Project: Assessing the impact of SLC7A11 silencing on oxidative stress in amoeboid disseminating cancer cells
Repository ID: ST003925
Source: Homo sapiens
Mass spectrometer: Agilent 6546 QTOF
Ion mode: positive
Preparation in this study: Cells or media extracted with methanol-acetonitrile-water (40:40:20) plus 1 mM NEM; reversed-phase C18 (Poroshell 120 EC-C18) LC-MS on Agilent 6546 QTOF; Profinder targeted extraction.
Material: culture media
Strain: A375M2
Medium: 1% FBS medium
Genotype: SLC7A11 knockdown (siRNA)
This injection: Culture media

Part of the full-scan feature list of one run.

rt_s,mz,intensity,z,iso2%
257,473.090,1.5e4,1,-
257,1275.267,1.4e4,-,-
257,142.031,1.3e4,-,-
257,202.179,1.3e4,-,-
257,472.111,1.2e4,-,-
257,248.061,1.1e4,-,-
257,246.045,1.1e4,-,-
257,165.025,1.0e4,-,-
257,309.077,9.9e3,-,-
257,133.053,9.7e3,-,-
257,199.070,9.1e3,-,-
257,294.066,8.5e3,-,-
257,384.092,8.3e3,-,-
257,233.058,8.0e3,-,-
257,110.059,7.6e3,-,-
257,260.078,6.4e3,-,-
257,489.119,6.4e3,-,-
257,291.066,6.3e3,-,-
257,330.057,6.1e3,-,-
257,317.045,6.0e3,-,-
258,489.064,3.6e4,1,-
258,105.044,3.6e4,-,-
258,107.072,3.5e4,1,-
258,137.046,3.5e4,-,-
258,329.059,2.7e4,2,-
258,360.022,2.6e4,1,-
258,781.215,2.3e4,1,20
258,679.092,2.1e4,1,19
258,108.043,1.8e4,-,-
258,153.081,1.6e4,1,-
258,245.148,1.6e4,-,-
258,664.128,1.4e4,-,-
258,109.051,1.3e4,-,-
258,344.044,1.2e4,-,-
258,158.128,1.0e4,-,-
258,673.082,7.1e3,-,-
258,256.012,6.6e3,-,-
259,204.133,4.2e4,1,-
259,685.107,2.2e4,1,15
259,701.074,1.0e4,-,-
259,348.032,8.7e3,-,-
259,707.089,8.2e3,-,-
259,382.003,7.9e3,-,-
259,803.195,7.4e3,-,-
259,511.045,6.1e3,-,-
260,235.055,2.4e4,-,-
260,459.012,1.8e4,-,-
260,273.049,1.1e4,-,-
260,110.070,9.4e3,-,-
260,301.030,8.8e3,-,-
260,213.543,8.8e3,-,-
260,138.065,8.2e3,-,-
260,251.068,8.0e3,-,-
260,418.056,7.5e3,-,-
261,251.032,4.0e4,1,-
261,281.060,2.8e4,1,19
261,539.143,2.3e4,1,26
261,313.010,2.2e4,1,15
261,464.027,1.7e4,-,-
261,442.052,1.7e4,1,-
261,295.031,1.2e4,-,-
261,267.004,1.1e4,-,-
261,430.072,7.4e3,-,-
262,189.050,3.0e4,1,14
262,432.084,2.3e4,1,15
262,327.065,2.2e4,1,-
262,241.127,1.3e4,-,-
262,253.065,1.2e4,-,-
262,473.000,1.0e4,-,-
262,343.043,8.9e3,-,-
262,304.185,8.6e3,-,-
262,289.049,8.6e3,-,-
262,236.057,7.8e3,-,-
262,205.027,7.7e3,-,-
262,112.086,6.9e3,-,-
262,121.998,6.0e3,-,-
262,334.990,5.9e3,-,-
263,470.043,3.8e4,1,-
263,476.060,2.8e4,1,-
263,621.066,2.2e4,1,-
263,540.071,1.7e4,-,-
263,124.024,1.6e4,1,28
263,173.091,1.4e4,-,-
263,343.959,1.1e4,-,-
263,303.042,1.1e4,-,-
263,599.084,9.6e3,-,-
263,772.090,8.5e3,1,-
263,155.973,7.4e3,-,-
263,778.108,6.4e3,-,-
263,593.068,6.1e3,-,-
263,239.149,6.0e3,-,-
264,497.116,4.3e4,1,-
264,158.091,2.4e4,1,-
264,241.153,2.3e4,1,-
264,395.052,1.4e4,-,-
264,627.083,1.3e4,1,-
264,214.001,1.1e4,-,-
264,106.013,1.1e4,-,-
264,605.089,1.1e4,1,26
264,204.089,1.0e4,-,-
264,156.092,9.8e3,-,-
264,454.066,9.1e3,-,-
264,664.107,6.2e3,-,-
264,519.092,6.2e3,-,-
265,223.067,3.7e4,1,-
265,541.079,3.3e4,1,-
265,352.097,2.2e4,1,-
265,396.073,1.8e4,1,-
265,374.078,1.6e4,1,-
265,692.103,1.4e4,1,-
265,547.097,1.3e4,1,-
265,100.038,1.3e4,-,-
265,535.062,1.1e4,-,-
265,482.066,1.1e4,-,-
265,198.023,9.2e3,-,-
265,371.079,8.5e3,-,-
265,843.125,7.1e3,-,-
265,525.103,6.6e3,-,-
265,676.124,6.5e3,1,-
265,152.018,6.4e3,-,-
266,281.988,3.6e4,1,-
266,248.053,1.3e4,-,-
266,127.086,1.1e4,-,-
266,188.002,1.0e4,-,-
266,227.032,9.6e3,-,-
266,258.027,8.9e3,-,-
266,127.050,7.7e3,-,-
266,454.993,7.2e3,-,-
266,442.114,7.0e3,-,-
267,239.032,3.9e4,1,-
267,439.111,3.7e4,1,-
267,461.093,1.5e4,1,-
267,612.116,1.1e4,1,-
267,280.009,8.6e3,-,-
267,414.995,8.5e3,1,-
267,401.006,7.4e3,-,-
267,467.152,6.2e3,-,-
267,303.969,6.2e3,-,-
268,110.975,2.7e4,-,-
268,174.110,1.2e4,-,-
268,353.025,1.2e4,-,-
268,423.134,6.3e3,-,-
268,467.108,6.2e3,-,-
269,538.190,1.1e4,1,-
270,116.070,1.2e4,-,-
270,254.160,9.1e3,-,-
270,333.009,8.8e3,-,-
270,375.006,7.2e3,-,-
271,344.128,3.8e4,1,-
271,237.133,3.4e4,1,-
271,258.143,2.4e4,1,-
271,256.175,2.2e4,-,-
271,175.118,1.7e4,-,-
271,213.122,9.4e3,-,-
272,197.127,3.2e4,-,-
272,282.154,6.5e3,-,-
273,338.113,9.2e3,1,-
273,224.101,8.6e3,-,-
273,142.085,8.4e3,-,-
273,114.102,7.4e3,-,-
273,169.133,7.3e3,-,-
274,304.136,9.5e3,1,-
274,474.086,9.1e3,1,-
275,122.070,2.5e4,-,-
276,144.047,1.0e4,-,-
276,303.172,8.7e3,-,-
278,452.103,1.7e4,1,-
279,104.106,1.7e4,-,-
282,152.946,7.0e3,-,-
285,126.127,9.3e3,-,-
290,246.933,6.6e3,-,-
291,203.051,1.3e4,1,-
292,264.959,8.8e3,-,-
292,400.933,7.1e3,-,-
294,383.035,9.2e3,1,-
294,200.928,6.5e3,-,-
296,405.017,5.9e3,-,-
297,162.049,6.5e3,-,-
298,167.091,9.8e3,-,-
299,490.121,3.4e4,1,11
299,362.194,3.0e4,-,-
299,440.139,1.9e4,-,-
299,591.162,1.2e4,-,-
299,512.101,1.1e4,-,-
299,376.972,1.0e4,-,-
299,158.116,6.5e3,-,-
299,370.955,6.0e3,-,-
300,148.991,2.5e4,-,-
300,242.977,2.4e4,-,-
300,135.002,2.1e4,-,-
300,113.008,1.5e4,-,-
300,112.039,6.0e3,-,-
301,100.990,3.8e4,-,-
301,128.070,3.3e4,1,-
301,219.016,3.0e4,-,-
301,133.014,7.4e3,-,-
301,332.040,6.7e3,-,-
302,110.975,4.4e4,1,-
302,157.096,2.9e4,-,-
302,143.081,2.5e4,-,-
